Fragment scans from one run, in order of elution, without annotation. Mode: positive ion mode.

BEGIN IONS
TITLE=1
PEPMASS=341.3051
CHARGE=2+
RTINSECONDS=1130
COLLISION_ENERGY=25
95.0862 59
97.4845 100
116.6775 31
117.7176 33
133.4450 31
139.3749 42
147.3489 28
149.0827 26
165.8582 30
190.6010 39
227.3488 28
281.9915 35
299.2584 70
341.3061 82
347.7058 29
568.1296 36
END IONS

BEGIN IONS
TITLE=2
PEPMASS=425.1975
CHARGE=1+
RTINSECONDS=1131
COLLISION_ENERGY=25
88.1127 100
102.1285 27
217.1801 21
307.1742 22
END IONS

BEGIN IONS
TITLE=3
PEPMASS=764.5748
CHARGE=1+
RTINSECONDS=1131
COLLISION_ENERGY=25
102.1283 100
END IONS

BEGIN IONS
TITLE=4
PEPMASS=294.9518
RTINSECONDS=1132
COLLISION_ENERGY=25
81.0644 16
95.0865 15
137.9709 15
269.8694 17
277.2169 26
294.9522 100
END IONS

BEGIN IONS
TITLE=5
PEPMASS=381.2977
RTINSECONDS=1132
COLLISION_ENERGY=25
141.1084 19
148.9916 20
190.9220 18
213.0331 19
381.2977 100
END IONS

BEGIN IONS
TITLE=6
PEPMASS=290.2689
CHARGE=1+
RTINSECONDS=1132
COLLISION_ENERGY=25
220.8533 4
242.2471 19
290.2675 100
END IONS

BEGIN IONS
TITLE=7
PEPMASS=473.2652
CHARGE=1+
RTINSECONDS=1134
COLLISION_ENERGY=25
118.9960 94
262.0688 100
270.8641 94
282.1884 90
332.7993 92
410.2023 82
END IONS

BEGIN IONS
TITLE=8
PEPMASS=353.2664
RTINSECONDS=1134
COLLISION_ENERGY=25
103.1316 44
185.1077 33
236.9338 30
353.2666 100
END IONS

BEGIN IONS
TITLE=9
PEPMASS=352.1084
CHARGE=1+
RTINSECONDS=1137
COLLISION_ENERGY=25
102.0764 3
102.1283 100
225.8787 4
END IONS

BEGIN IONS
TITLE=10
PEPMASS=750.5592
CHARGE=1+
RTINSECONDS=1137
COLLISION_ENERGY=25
77.9770 3
88.1127 100
167.8003 3
236.2925 3
291.3515 4
329.3483 3
333.8410 4
366.3222 3
413.6709 3
591.7780 4
END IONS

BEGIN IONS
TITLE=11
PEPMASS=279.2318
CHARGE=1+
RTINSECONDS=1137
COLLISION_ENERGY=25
80.9485 27
81.0706 30
95.0860 46
107.0861 26
109.1017 25
117.8632 13
119.0862 13
121.1013 32
123.0810 13
123.1171 18
135.1172 36
137.1329 14
149.0238 49
155.1433 16
163.1119 16
243.2102 22
261.2221 32
279.2302 100
END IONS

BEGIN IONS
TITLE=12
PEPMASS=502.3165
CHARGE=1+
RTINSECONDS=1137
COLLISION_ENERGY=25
88.1128 100
89.6689 11
97.4828 19
351.8083 10
467.2326 10
END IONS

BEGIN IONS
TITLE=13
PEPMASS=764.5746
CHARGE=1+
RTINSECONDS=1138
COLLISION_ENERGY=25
102.1283 100
END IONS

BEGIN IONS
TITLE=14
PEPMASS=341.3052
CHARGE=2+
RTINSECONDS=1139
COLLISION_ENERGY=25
83.3648 58
95.0863 51
97.1017 50
97.4812 52
141.0902 53
173.2473 47
196.0739 50
252.9189 45
341.3035 100
350.2800 51
387.3116 43
491.9048 52
532.6043 47
END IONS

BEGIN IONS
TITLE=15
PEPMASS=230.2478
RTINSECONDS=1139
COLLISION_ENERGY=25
212.2376 6
230.2480 100
END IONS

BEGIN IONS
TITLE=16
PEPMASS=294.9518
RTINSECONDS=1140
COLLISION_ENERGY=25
121.9166 18
258.1266 19
267.1116 18
277.2143 19
294.9507 100
END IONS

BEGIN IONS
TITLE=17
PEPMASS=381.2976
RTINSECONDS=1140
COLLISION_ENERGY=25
108.0621 16
201.2512 17
203.9886 20
381.2975 100
END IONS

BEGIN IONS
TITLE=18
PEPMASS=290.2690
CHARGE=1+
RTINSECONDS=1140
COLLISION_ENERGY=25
91.9695 4
99.8845 4
122.0811 5
193.2003 5
242.2482 16
290.2675 100
END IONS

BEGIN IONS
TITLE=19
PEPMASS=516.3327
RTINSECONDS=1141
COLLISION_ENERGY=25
102.1282 100
196.1227 14
277.8199 16
443.2406 17
END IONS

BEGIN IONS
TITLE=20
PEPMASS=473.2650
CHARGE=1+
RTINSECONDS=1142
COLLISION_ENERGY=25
79.6424 57
97.4796 62
97.4847 79
146.5467 57
227.2351 61
331.6266 100
417.0023 65
END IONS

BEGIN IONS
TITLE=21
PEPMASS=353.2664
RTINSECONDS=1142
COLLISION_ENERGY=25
102.1282 56
103.1319 100
150.8786 32
150.9050 37
162.0260 35
173.9521 39
177.7949 35
265.8756 39
353.2682 89
END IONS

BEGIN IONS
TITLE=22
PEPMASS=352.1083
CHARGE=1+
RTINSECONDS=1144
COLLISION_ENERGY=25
102.1283 100
END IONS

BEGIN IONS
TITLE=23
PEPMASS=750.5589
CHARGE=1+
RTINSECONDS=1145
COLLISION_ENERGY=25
88.1127 100
123.1172 2
283.1038 2
432.0296 3
END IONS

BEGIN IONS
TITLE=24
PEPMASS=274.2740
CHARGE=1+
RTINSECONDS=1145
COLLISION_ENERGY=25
106.0870 3
274.2741 100
END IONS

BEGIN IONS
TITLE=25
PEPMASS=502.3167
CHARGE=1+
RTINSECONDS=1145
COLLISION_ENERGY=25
88.1126 100
150.1251 14
187.8207 12
326.9425 15
END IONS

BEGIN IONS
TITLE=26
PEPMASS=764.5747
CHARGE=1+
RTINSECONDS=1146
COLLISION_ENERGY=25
102.1283 100
END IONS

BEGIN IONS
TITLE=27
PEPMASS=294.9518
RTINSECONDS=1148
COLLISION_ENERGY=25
81.0706 13
95.0859 15
156.0878 12
173.1326 14
294.9527 100
END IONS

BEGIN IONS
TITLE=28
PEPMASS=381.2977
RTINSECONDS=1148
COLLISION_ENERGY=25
158.9871 24
177.1554 22
255.9663 23
264.7708 22
381.3007 100
END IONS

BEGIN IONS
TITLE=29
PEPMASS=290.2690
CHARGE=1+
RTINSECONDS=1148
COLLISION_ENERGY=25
79.0036 4
242.2475 13
290.2673 100
END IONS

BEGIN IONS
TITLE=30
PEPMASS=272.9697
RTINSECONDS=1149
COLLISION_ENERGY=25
88.8471 64
97.4791 65
97.4846 97
201.6605 65
272.9710 100
END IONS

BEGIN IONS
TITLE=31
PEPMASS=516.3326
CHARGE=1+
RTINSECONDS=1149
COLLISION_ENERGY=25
102.1280 100
115.8393 15
162.1652 14
220.1929 17
END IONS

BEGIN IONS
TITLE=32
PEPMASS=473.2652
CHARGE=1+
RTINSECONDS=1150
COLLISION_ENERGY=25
97.4810 100
117.2989 43
123.7032 36
146.4599 49
END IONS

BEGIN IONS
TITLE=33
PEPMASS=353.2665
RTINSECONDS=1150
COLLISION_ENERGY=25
96.8909 19
101.9735 19
102.1283 65
103.1313 100
158.9635 23
353.2665 91
END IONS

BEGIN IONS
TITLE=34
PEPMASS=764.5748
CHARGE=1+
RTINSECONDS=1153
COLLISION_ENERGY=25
102.1283 100
END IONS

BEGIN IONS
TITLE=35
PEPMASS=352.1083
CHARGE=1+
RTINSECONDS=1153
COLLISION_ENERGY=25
102.1283 100
END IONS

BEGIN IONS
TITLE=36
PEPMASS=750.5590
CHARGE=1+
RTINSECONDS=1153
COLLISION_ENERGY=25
88.1127 100
263.8176 3
617.1609 4
742.1980 4
END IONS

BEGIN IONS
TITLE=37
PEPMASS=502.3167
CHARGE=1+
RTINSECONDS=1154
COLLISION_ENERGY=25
88.1127 100
91.0326 11
114.0522 10
119.0856 17
131.9520 10
END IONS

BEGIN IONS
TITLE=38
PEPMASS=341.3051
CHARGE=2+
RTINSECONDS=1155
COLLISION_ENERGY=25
80.6054 29
85.3696 27
95.0859 54
97.1015 38
97.4807 100
117.8164 30
134.4336 31
150.3096 34
170.2690 30
187.1628 36
299.2610 36
341.3049 71
365.5063 31
END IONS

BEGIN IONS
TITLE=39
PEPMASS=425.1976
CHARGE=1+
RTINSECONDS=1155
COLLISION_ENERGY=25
88.1082 16
88.1127 100
94.9137 14
422.6964 17
END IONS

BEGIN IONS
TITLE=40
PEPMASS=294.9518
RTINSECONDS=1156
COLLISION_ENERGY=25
84.1179 18
137.0600 21
277.2158 36
294.9530 100
END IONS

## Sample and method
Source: Homo sapiens
MS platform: Thermo Q Exactive Orbitrap
Sample: blank injection
Genotype: control shRNA (shNC)
Extract: methanol-chloroform lipid extraction
Medium: DMEM with 10% fetal bovine serum
Method: positive ion mode
Material: renal cancer cells
Strain: RCC4
Dataset: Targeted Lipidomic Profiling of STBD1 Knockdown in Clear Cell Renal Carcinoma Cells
